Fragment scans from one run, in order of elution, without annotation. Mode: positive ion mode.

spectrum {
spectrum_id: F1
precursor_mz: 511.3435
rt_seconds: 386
133.084: 100 | 110.078: 66 | 457.349: 66 | 509.328: 63 | 429.902: 54 | 102.066: 54 | 245.140: 54 | 177.114: 52 | 196.080: 52 | 332.201: 52 |
164.104: 51 | 198.896: 51 | 125.099: 50 | 276.979: 50 | 350.118: 48 | 117.075: 47 | 169.123: 47 | 161.130: 46 | 336.191: 46 | 215.017: 46 |
175.147: 45 | 251.178: 45 | 243.189: 44 | 477.345: 44 | 185.115: 43 | 387.051: 43 | 487.360: 43 | 479.349: 42 | 493.325: 42 | 494.284: 42 |
317.224: 41 | 509.343: 41 | 416.870: 41 | 451.230: 41 | 268.167: 40 | 456.206: 40
}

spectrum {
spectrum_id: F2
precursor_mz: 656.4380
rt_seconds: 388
656.444: 100 | 291.234: 59 | 561.396: 44 | 140.074: 43 | 562.400: 35 | 407.206: 34 | 177.113: 33 | 451.231: 32 | 93.071: 29 | 86.944: 26 |
653.376: 26 | 176.154: 25 | 623.491: 23 | 109.065: 23 | 654.426: 23 | 647.919: 22 | 247.203: 21 | 292.192: 21 | 308.721: 21 | 480.137: 21 |
587.333: 21 | 648.457: 21 | 543.299: 21 | 205.092: 20 | 439.205: 20 | 147.077: 20 | 293.165: 20 | 127.150: 19 | 191.110: 19 | 393.286: 19 |
639.422: 19 | 237.149: 19 | 282.194: 19 | 585.855: 19 | 211.129: 19 | 622.841: 19
}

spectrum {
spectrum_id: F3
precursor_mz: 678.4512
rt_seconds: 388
678.455: 100 | 133.085: 48 | 670.436: 46 | 675.495: 37 | 451.338: 25 | 600.479: 25 | 133.105: 23 | 168.108: 23 | 178.173: 21 | 217.200: 21 |
323.261: 21 | 496.921: 21 | 237.114: 20 | 177.110: 20 | 676.403: 20 | 134.090: 20 | 669.940: 20 | 170.104: 20 | 675.543: 20 | 676.478: 19 |
132.072: 18 | 641.423: 18 | 235.129: 18 | 669.986: 18 | 670.576: 18 | 131.074: 17 | 543.234: 17 | 602.373: 17 | 672.436: 17 | 167.102: 16 |
227.075: 16 | 254.138: 16 | 507.287: 16 | 583.826: 16 | 107.083: 16 | 231.137: 16
}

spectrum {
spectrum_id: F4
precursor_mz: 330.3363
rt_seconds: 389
293.257: 100 | 117.052: 84 | 310.319: 61 | 91.056: 54 | 149.060: 53 | 282.319: 49 | 95.098: 47 | 191.104: 47 | 185.028: 44 | 209.094: 44 |
231.204: 43 | 118.061: 42 | 199.065: 36 | 294.317: 36 | 239.243: 35 | 151.074: 31 | 312.326: 29 | 313.275: 26 | 195.141: 25 | 213.112: 25 |
276.135: 10
}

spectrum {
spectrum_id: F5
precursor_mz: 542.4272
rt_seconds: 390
542.425: 100 | 525.390: 41 | 221.137: 33 | 291.230: 26 | 110.108: 24 | 371.237: 22 | 395.481: 21 | 528.490: 21 | 425.193: 21 | 161.112: 21 |
526.394: 21 | 133.092: 20 | 177.113: 20 | 154.092: 20 | 165.129: 20 | 236.967: 20 | 508.358: 19 | 540.319: 19 | 125.060: 18 | 504.358: 18 |
166.083: 18 | 243.158: 18 | 409.234: 18 | 155.185: 18 | 89.058: 17 | 306.277: 17 | 439.276: 17 | 465.360: 17 | 211.097: 16 | 540.795: 16 |
507.986: 16 | 510.004: 16 | 93.069: 16 | 439.130: 16 | 480.481: 16 | 526.426: 15
}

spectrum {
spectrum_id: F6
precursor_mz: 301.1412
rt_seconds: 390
301.143: 100 | 183.177: 16 | 285.240: 14 | 286.165: 14 | 282.271: 13 | 241.033: 12 | 298.695: 11 | 255.093: 10 | 286.239: 8 | 111.128: 6
}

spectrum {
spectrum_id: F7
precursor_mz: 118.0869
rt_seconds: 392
118.086: 100 | 113.969: 15 | 101.018: 10 | 76.898: 5
}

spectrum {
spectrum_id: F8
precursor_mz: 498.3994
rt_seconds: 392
498.400: 100 | 221.141: 50 | 481.381: 35 | 245.155: 31 | 257.174: 30 | 419.134: 30 | 496.279: 28 | 446.707: 27 | 184.077: 27 | 111.073: 26 |
447.278: 26 | 452.245: 26 | 327.206: 25 | 418.820: 25 | 131.069: 25 | 203.209: 25 | 141.095: 24 | 350.144: 24 | 177.107: 23 | 209.129: 23 |
425.314: 23 | 349.300: 23 | 465.325: 23 | 99.115: 22 | 133.084: 22 | 227.060: 22 | 482.318: 22 | 219.212: 22 | 123.081: 22 | 482.372: 22 |
122.071: 21 | 117.090: 21 | 129.056: 21 | 215.180: 21 | 343.240: 20 | 87.048: 20
}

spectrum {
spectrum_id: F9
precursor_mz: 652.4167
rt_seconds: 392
184.075: 100 | 652.418: 70 | 173.112: 48 | 564.355: 40 | 253.141: 38 | 311.069: 36 | 470.214: 35 | 317.231: 34 | 520.123: 34 | 541.354: 34 |
337.125: 33 | 191.110: 32 | 649.448: 32 | 86.097: 31 | 253.030: 31 | 549.306: 31 | 97.099: 30 | 275.168: 30 | 425.302: 28 | 585.850: 28 |
153.093: 28 | 277.061: 28 | 426.229: 28 | 302.192: 27 | 522.288: 27 | 235.132: 27 | 239.237: 27 | 263.157: 27 | 309.217: 26 | 550.290: 26 |
650.462: 26 | 215.107: 26 | 255.195: 26 | 261.071: 26 | 441.303: 26 | 255.084: 25
}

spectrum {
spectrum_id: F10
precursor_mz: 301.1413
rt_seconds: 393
301.144: 100 | 129.094: 30 | 189.112: 30 | 184.080: 27 | 207.070: 25 | 211.204: 25 | 139.114: 23 | 242.146: 23 | 143.112: 22 | 183.029: 22 |
289.338: 21 | 288.689: 20 | 281.233: 18 | 209.057: 18 | 251.238: 18 | 240.244: 16 | 285.026: 16 | 270.153: 8 | 211.253: 4
}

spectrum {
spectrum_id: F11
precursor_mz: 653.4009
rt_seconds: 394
653.405: 100 | 241.169: 40 | 119.087: 38 | 182.095: 30 | 153.124: 29 | 639.426: 27 | 312.213: 26 | 139.050: 26 | 263.170: 26 | 649.398: 25 |
399.278: 24 | 579.401: 24 | 421.253: 24 | 228.134: 24 | 135.082: 23 | 223.096: 23 | 553.296: 23 | 651.431: 22 | 353.223: 22 | 467.339: 22 |
381.230: 22 | 184.066: 20 | 189.161: 20 | 253.160: 20 | 269.121: 20 | 621.411: 20 | 624.335: 20 | 651.741: 20 | 307.200: 20 | 389.291: 19 |
638.406: 19 | 327.219: 18 | 605.358: 18 | 631.663: 18 | 169.084: 18 | 357.240: 18
}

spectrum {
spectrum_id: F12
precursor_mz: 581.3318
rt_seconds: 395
581.328: 100 | 227.129: 36 | 428.218: 28 | 563.396: 25 | 97.105: 24 | 284.339: 23 | 293.210: 23 | 544.792: 23 | 295.081: 21 | 368.666: 21 |
321.199: 21 | 327.223: 21 | 342.306: 20 | 397.215: 20 | 93.067: 20 | 118.082: 20 | 163.148: 20 | 193.144: 19 | 353.298: 19 | 320.679: 18 |
519.317: 18 | 153.129: 18 | 523.312: 18 | 547.343: 18 | 209.149: 17 | 216.141: 17 | 394.218: 17 | 496.829: 17 | 501.328: 17 | 117.069: 17 |
215.181: 17 | 372.228: 17 | 502.365: 17 | 264.992: 17 | 438.756: 17 | 441.329: 17
}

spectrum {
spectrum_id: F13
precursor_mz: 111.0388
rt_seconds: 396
97.033: 100 | 90.007: 99 | 106.032: 82 | 87.004: 66 | 109.019: 50 | 99.028: 28 | 97.097: 16
}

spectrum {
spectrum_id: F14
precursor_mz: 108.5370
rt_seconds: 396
98.513: 100 | 87.005: 43 | 89.506: 42 | 97.513: 35 | 98.014: 29 | 106.518: 26 | 98.213: 10 | 106.625: 9
}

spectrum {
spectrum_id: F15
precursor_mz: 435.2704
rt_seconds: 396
435.269: 100 | 135.115: 57 | 139.114: 57 | 417.305: 54 | 316.216: 53 | 197.117: 51 | 146.126: 50 | 415.410: 50 | 341.211: 50 | 398.781: 48 |
295.173: 47 | 140.067: 46 | 277.200: 46 | 418.284: 46 | 363.213: 44 | 213.164: 42 | 270.025: 41 | 389.228: 40 | 239.154: 39 | 388.256: 37 |
410.220: 37 | 256.145: 36 | 433.293: 36 | 306.221: 34 | 355.184: 34 | 433.251: 33 | 329.193: 32 | 396.229: 31 | 419.285: 31 | 280.167: 27 |
95.047: 26 | 397.338: 25 | 421.114: 19 | 421.159: 19 | 367.282: 18 | 401.330: 18
}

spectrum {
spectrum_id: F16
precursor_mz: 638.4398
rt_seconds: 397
638.433: 100 | 184.073: 96 | 188.104: 54 | 630.959: 46 | 241.024: 44 | 112.912: 40 | 435.273: 40 | 121.067: 39 | 137.097: 38 | 273.233: 37 |
275.208: 37 | 139.076: 37 | 539.977: 37 | 215.125: 36 | 525.313: 36 | 133.089: 35 | 203.133: 35 | 605.412: 35 | 125.089: 34 | 283.086: 33 |
625.389: 33 | 436.202: 33 | 621.354: 33 | 210.041: 32 | 235.134: 32 | 179.068: 31 | 248.203: 31 | 199.090: 31 | 561.351: 30 | 601.242: 30 |
278.177: 30 | 314.250: 30 | 521.258: 29 | 635.360: 29 | 251.159: 28 | 311.121: 28
}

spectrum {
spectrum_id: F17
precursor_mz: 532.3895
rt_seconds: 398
227.127: 100 | 245.145: 75 | 471.236: 66 | 146.068: 64 | 183.212: 62 | 311.276: 60 | 329.200: 60 | 289.129: 59 | 422.670: 59 | 473.254: 56 |
197.165: 55 | 496.248: 55 | 498.487: 55 | 411.203: 53 | 171.109: 52 | 133.130: 51 | 526.741: 51 | 323.730: 47 | 403.180: 47 | 309.192: 45 |
495.376: 45 | 175.095: 44 | 221.123: 44 | 496.314: 44 | 255.090: 42 | 267.109: 42 | 437.266: 42 | 237.223: 41 | 511.329: 41 | 497.365: 40 |
498.345: 40 | 202.097: 39 | 361.049: 39 | 173.096: 38 | 216.928: 38 | 293.209: 38
}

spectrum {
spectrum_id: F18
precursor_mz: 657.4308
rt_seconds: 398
469.306: 100 | 623.412: 93 | 621.415: 86 | 229.141: 83 | 500.802: 82 | 227.054: 81 | 197.804: 77 | 177.115: 76 | 133.089: 74 | 609.341: 70 |
321.131: 69 | 187.151: 68 | 227.120: 68 | 453.331: 68 | 175.105: 67 | 319.168: 67 | 385.312: 67 | 549.283: 65 | 196.114: 64 | 623.377: 64 |
171.117: 63 | 253.160: 63 | 379.237: 63 | 413.253: 63 | 257.155: 62 | 347.019: 61 | 394.150: 61 | 523.293: 61 | 284.339: 60 | 383.253: 60 |
567.258: 60 | 484.280: 58 | 564.346: 58 | 579.320: 58 | 655.397: 57 | 195.099: 56
}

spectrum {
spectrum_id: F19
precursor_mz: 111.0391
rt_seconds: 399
88.020: 100 | 91.023: 60 | 96.011: 53 | 87.005: 41
}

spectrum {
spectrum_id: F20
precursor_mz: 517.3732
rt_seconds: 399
517.378: 100 | 227.127: 93 | 245.137: 74 | 327.252: 72 | 515.374: 67 | 481.349: 56 | 352.167: 52 | 228.135: 50 | 499.429: 46 | 311.250: 45 |
367.251: 44 | 279.210: 44 | 107.093: 42 | 515.290: 42 | 175.147: 41 | 249.187: 41 | 265.164: 37 | 389.236: 37 | 497.353: 37 | 499.326: 37 |
158.904: 36 | 333.202: 35 | 495.270: 35 | 500.375: 34 | 217.118: 33 | 245.187: 33 | 422.331: 32 | 498.390: 32 | 173.093: 31 | 351.224: 31 |
502.410: 31 | 391.664: 31 | 357.195: 30 | 360.214: 30 | 312.262: 29 | 444.206: 29
}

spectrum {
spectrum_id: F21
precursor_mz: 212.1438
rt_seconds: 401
212.141: 100 | 134.012: 57 | 175.116: 49 | 170.029: 47 | 90.975: 43 | 173.154: 43 | 105.036: 37 | 195.138: 37 | 179.097: 36
}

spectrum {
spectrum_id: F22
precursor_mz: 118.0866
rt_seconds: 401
118.086: 100 | 104.087: 6
}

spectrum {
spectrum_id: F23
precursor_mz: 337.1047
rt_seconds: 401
337.101: 100 | 173.096: 85 | 163.150: 80 | 115.090: 74 | 195.038: 69 | 213.138: 68 | 125.056: 67 | 171.169: 62 | 269.252: 53 | 151.097: 52 |
335.179: 47 | 267.165: 45 | 319.228: 45 | 335.255: 42 | 313.208: 38 | 337.108: 28 | 162.106: 7
}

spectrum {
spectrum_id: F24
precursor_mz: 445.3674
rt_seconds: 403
445.365: 100 | 427.354: 91 | 287.201: 22 | 425.244: 20 | 443.333: 20 | 428.370: 19 | 340.209: 19 | 440.331: 18 | 326.684: 18 | 243.155: 17 |
312.206: 17 | 231.207: 17 | 269.193: 17 | 429.378: 15 | 227.138: 15 | 329.099: 14 | 427.313: 14 | 99.121: 14 | 206.130: 14 | 213.173: 14 |
133.084: 14 | 373.687: 14 | 239.142: 13 | 239.179: 13 | 271.238: 13 | 297.226: 13 | 312.157: 13 | 322.115: 13 | 175.137: 13 | 125.098: 12 |
139.153: 12 | 274.183: 12 | 315.227: 12 | 232.120: 12 | 359.192: 12 | 80.052: 11
}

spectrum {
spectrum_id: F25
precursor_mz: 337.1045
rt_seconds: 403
337.104: 100 | 214.033: 50 | 149.128: 48 | 96.091: 41 | 229.180: 40 | 308.829: 38 | 188.126: 36 | 291.215: 33 | 207.047: 32 | 202.125: 30 |
275.168: 28 | 335.218: 25 | 244.928: 24 | 235.894: 5
}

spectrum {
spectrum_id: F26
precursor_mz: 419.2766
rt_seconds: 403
419.276: 100 | 147.067: 50 | 144.826: 45 | 359.215: 43 | 377.207: 43 | 148.084: 42 | 415.479: 42 | 97.099: 42 | 140.072: 42 | 318.699: 42 |
369.689: 40 | 173.130: 39 | 400.295: 38 | 199.087: 36 | 223.105: 35 | 415.179: 34 | 228.062: 33 | 253.141: 33 | 297.209: 33 | 276.238: 32 |
395.177: 31 | 382.340: 30 | 416.192: 30 | 384.181: 29 | 239.102: 27 | 347.244: 22 | 155.111: 20 | 357.807: 19 | 265.193: 16
}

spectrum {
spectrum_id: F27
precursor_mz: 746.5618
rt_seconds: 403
746.563: 100 | 539.353: 40 | 227.124: 36 | 386.187: 34 | 397.274: 29 | 168.118: 26 | 458.264: 24 | 517.266: 24 | 177.113: 24 | 97.103: 23 |
183.988: 23 | 607.433: 23 | 483.364: 23 | 178.112: 22 | 249.149: 22 | 387.230: 22 | 133.083: 22 | 209.109: 22 | 223.132: 22 | 371.258: 21 |
447.321: 21 | 109.061: 20 | 183.107: 20 | 375.248: 20 | 379.283: 20 | 414.236: 20 | 567.325: 20 | 708.566: 20 | 743.400: 20 | 365.246: 20 |
455.111: 20 | 447.313: 19 | 743.076: 19 | 117.093: 19 | 323.268: 19 | 437.228: 19
}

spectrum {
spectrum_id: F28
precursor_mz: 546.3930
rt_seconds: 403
529.361: 100 | 544.354: 72 | 307.234: 62 | 419.333: 60 | 428.250: 59 | 526.998: 58 | 531.267: 56 | 183.124: 54 | 354.210: 54 | 225.075: 53 |
193.118: 50 | 211.134: 50 | 485.663: 50 | 143.107: 47 | 287.161: 47 | 229.168: 46 | 261.181: 45 | 448.263: 45 | 495.281: 45 | 451.336: 45 |
97.066: 44 | 187.170: 44 | 300.915: 42 | 305.279: 42 | 478.188: 42 | 135.082: 41 | 211.057: 41 | 429.275: 41 | 464.352: 41 | 469.352: 40 |
511.347: 40 | 155.108: 39 | 209.080: 39 | 468.315: 39 | 185.133: 38 | 509.338: 38
}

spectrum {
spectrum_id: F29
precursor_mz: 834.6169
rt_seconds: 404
834.613: 100 | 319.231: 55 | 281.239: 47 | 286.128: 44 | 831.487: 44 | 111.080: 38 | 133.083: 38 | 786.810: 37 | 435.268: 36 | 593.104: 36 |
109.104: 35 | 191.100: 35 | 114.141: 35 | 262.149: 34 | 797.564: 34 | 181.103: 34 | 307.168: 34 | 517.271: 34 | 797.463: 33 | 217.121: 32 |
221.126: 32 | 505.122: 32 | 457.332: 31 | 171.096: 30 | 315.139: 30 | 324.266: 30 | 371.273: 30 | 446.220: 30 | 123.118: 29 | 207.173: 29 |
252.136: 29 | 291.194: 29 | 635.401: 29 | 832.549: 29 | 279.239: 29 | 818.580: 29
}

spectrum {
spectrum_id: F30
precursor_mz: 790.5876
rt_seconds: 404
790.587: 100 | 620.709: 36 | 319.217: 31 | 567.699: 31 | 257.066: 28 | 133.089: 26 | 153.127: 26 | 197.126: 26 | 259.145: 26 | 361.268: 26 |
127.148: 25 | 439.355: 25 | 89.060: 25 | 85.100: 24 | 559.313: 24 | 320.195: 24 | 723.503: 23 | 363.182: 23 | 451.227: 23 | 601.393: 23 |
177.110: 22 | 395.311: 22 | 125.136: 22 | 285.332: 22 | 173.177: 21 | 509.286: 21 | 551.335: 21 | 178.093: 21 | 364.851: 21 | 370.186: 21 |
784.938: 21 | 788.478: 21 | 544.231: 20 | 649.353: 20 | 225.141: 20 | 245.134: 20
}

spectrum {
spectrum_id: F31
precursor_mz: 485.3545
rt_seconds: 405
89.065: 100 | 153.080: 75 | 85.100: 71 | 99.117: 69 | 133.086: 67 | 377.223: 66 | 166.096: 65 | 299.195: 64 | 431.329: 63 | 173.159: 62 |
467.354: 62 | 199.123: 61 | 479.336: 61 | 160.117: 60 | 210.119: 58 | 221.137: 57 | 470.382: 56 | 461.273: 55 | 467.379: 55 | 281.190: 53 |
177.113: 51 | 468.835: 51 | 189.126: 50 | 193.157: 50 | 306.740: 50 | 217.124: 49 | 245.050: 48 | 282.247: 48 | 235.138: 46 | 483.379: 45 |
195.141: 44 | 213.109: 44 | 295.119: 44 | 328.281: 44 | 483.346: 44 | 231.059: 42
}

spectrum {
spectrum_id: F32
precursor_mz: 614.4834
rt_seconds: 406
614.479: 100 | 133.085: 52 | 134.091: 49 | 597.448: 35 | 401.279: 34 | 607.857: 34 | 133.107: 33 | 553.349: 32 | 580.335: 30 | 314.215: 30 |
177.122: 29 | 270.163: 29 | 379.183: 29 | 293.101: 29 | 479.323: 28 | 294.054: 28 | 93.069: 27 | 337.282: 27 | 393.811: 27 | 183.215: 27 |
612.401: 27 | 135.117: 26 | 227.132: 26 | 284.151: 26 | 272.990: 26 | 322.204: 26 | 539.271: 25 | 291.157: 25 | 159.083: 24 | 244.900: 24 |
479.206: 24 | 531.387: 24 | 113.130: 23 | 241.169: 23 | 442.139: 23 | 607.331: 23
}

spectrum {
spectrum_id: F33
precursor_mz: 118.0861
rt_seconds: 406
118.086: 100 | 81.562: 21
}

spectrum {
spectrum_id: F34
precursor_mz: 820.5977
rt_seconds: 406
820.603: 100 | 133.087: 44 | 177.113: 26 | 89.060: 15 | 155.084: 13 | 521.253: 11 | 179.127: 10 | 245.140: 10 | 436.336: 10 | 155.111: 9 |
257.251: 8 | 135.103: 8 | 704.651: 8 | 140.072: 8 | 626.314: 8 | 305.092: 8 | 807.363: 8 | 167.110: 7 | 265.166: 7 | 371.255: 7 |
426.389: 7 | 202.159: 7 | 472.908: 7 | 682.298: 7 | 503.341: 7 | 611.370: 7 | 391.192: 7 | 402.227: 7 | 99.078: 7 | 455.129: 7 |
545.175: 7 | 549.288: 7 | 295.180: 7 | 213.228: 7 | 268.141: 7 | 417.301: 7
}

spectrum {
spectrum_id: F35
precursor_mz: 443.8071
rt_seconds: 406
441.315: 100 | 127.074: 78 | 113.098: 77 | 143.074: 77 | 265.258: 77 | 105.073: 67 | 177.112: 67 | 125.063: 66 | 241.197: 66 | 340.213: 65 |
441.408: 65 | 281.240: 63 | 103.053: 60 | 364.289: 57 | 216.074: 56 | 133.089: 54 | 435.297: 50 | 89.057: 48 | 183.178: 48 | 189.112: 47 |
385.110: 47 | 222.082: 46 | 351.198: 46 | 409.291: 46 | 429.375: 46 | 435.792: 46 | 191.179: 45 | 386.179: 45 | 442.173: 45 | 113.965: 44 |
436.792: 44 | 383.194: 43 | 402.877: 43 | 145.097: 42 | 353.067: 42 | 409.363: 42
}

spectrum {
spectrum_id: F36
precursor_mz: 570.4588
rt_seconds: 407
570.458: 100 | 371.226: 32 | 567.311: 22 | 183.210: 18 | 125.131: 17 | 554.437: 16 | 85.099: 16 | 426.299: 15 | 372.237: 15 | 421.229: 15 |
567.415: 15 | 142.072: 15 | 348.224: 15 | 379.207: 15 | 497.272: 14 | 347.304: 14 | 353.238: 14 | 125.094: 13 | 161.095: 13 | 133.100: 13 |
510.283: 13 | 369.896: 13 | 253.151: 12 | 551.383: 12 | 314.272: 12 | 133.084: 12 | 227.126: 12 | 271.255: 12 | 276.721: 12 | 368.243: 12 |
407.306: 12 | 227.060: 12 | 187.149: 11 | 399.954: 11 | 461.107: 11 | 366.254: 11
}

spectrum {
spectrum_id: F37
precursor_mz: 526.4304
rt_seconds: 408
526.433: 100 | 509.406: 68 | 510.410: 37 | 337.283: 32 | 511.433: 32 | 155.089: 30 | 239.087: 30 | 217.157: 29 | 516.282: 27 | 524.399: 27 |
231.118: 27 | 514.328: 27 | 333.220: 26 | 255.125: 26 | 510.359: 26 | 246.143: 25 | 327.220: 25 | 285.100: 24 | 245.143: 24 | 133.087: 24 |
523.789: 24 | 280.137: 23 | 451.244: 23 | 213.048: 22 | 428.259: 22 | 359.219: 22 | 509.337: 22 | 99.114: 21 | 127.148: 21 | 161.133: 21 |
399.147: 21 | 187.151: 21 | 379.300: 21 | 507.355: 21 | 165.132: 21 | 220.022: 21
}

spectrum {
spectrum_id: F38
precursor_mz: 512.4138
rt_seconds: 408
512.416: 100 | 327.203: 55 | 167.069: 45 | 95.083: 43 | 113.132: 43 | 271.295: 43 | 215.117: 41 | 490.152: 41 | 133.085: 40 | 117.091: 39 |
506.367: 39 | 406.268: 38 | 510.404: 38 | 111.116: 38 | 247.940: 37 | 495.779: 36 | 505.851: 36 | 121.102: 36 | 140.070: 35 | 294.222: 35 |
331.209: 35 | 233.061: 34 | 268.154: 34 | 325.198: 34 | 328.198: 34 | 497.347: 34 | 289.183: 33 | 89.059: 32 | 133.102: 32 | 509.353: 32 |
324.274: 31 | 492.356: 31 | 181.147: 31 | 293.213: 30 | 343.230: 30 | 221.141: 29
}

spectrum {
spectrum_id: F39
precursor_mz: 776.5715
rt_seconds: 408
776.569: 100 | 392.254: 49 | 659.539: 37 | 284.325: 36 | 339.194: 36 | 191.105: 35 | 465.321: 35 | 603.325: 35 | 417.219: 35 | 227.138: 34 |
312.231: 34 | 410.132: 34 | 205.124: 33 | 425.261: 32 | 523.389: 32 | 197.103: 32 | 387.207: 32 | 215.181: 31 | 221.136: 31 | 575.384: 31 |
119.085: 31 | 392.211: 30 | 299.183: 30 | 177.111: 29 | 433.227: 29 | 225.078: 28 | 233.197: 28 | 271.170: 28 | 311.160: 28 | 432.292: 28 |
462.295: 28 | 134.091: 27 | 151.070: 27 | 449.244: 27 | 427.248: 27 | 580.191: 27
}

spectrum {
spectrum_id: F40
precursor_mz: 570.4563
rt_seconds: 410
570.457: 100 | 133.088: 22 | 178.116: 20 | 553.441: 19 | 263.083: 19 | 554.428: 17 | 89.059: 17 | 256.028: 17 | 446.304: 16 | 313.275: 15 |
399.206: 15 | 161.115: 14 | 283.264: 14 | 196.125: 14 | 207.101: 14 | 519.317: 14 | 243.152: 13 | 365.273: 13 | 113.130: 13 | 261.149: 13 |
317.242: 13 | 555.376: 13 | 555.443: 13 | 426.200: 13 | 527.152: 13 | 568.353: 13 | 177.114: 12 | 438.169: 12 | 562.812: 11 | 223.147: 11 |
315.287: 11 | 217.142: 11 | 456.253: 11 | 287.030: 10 | 235.116: 10 | 448.255: 10
}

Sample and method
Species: Homo sapiens
Acquired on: maXis
Extract: ethanol-water (1:1)
Method: C18 reverse phase, ESI positive, maXis
Material: skin swab
Clinical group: healthy
Project: Metabolites of psoriasis vs healthy skin Pilot study
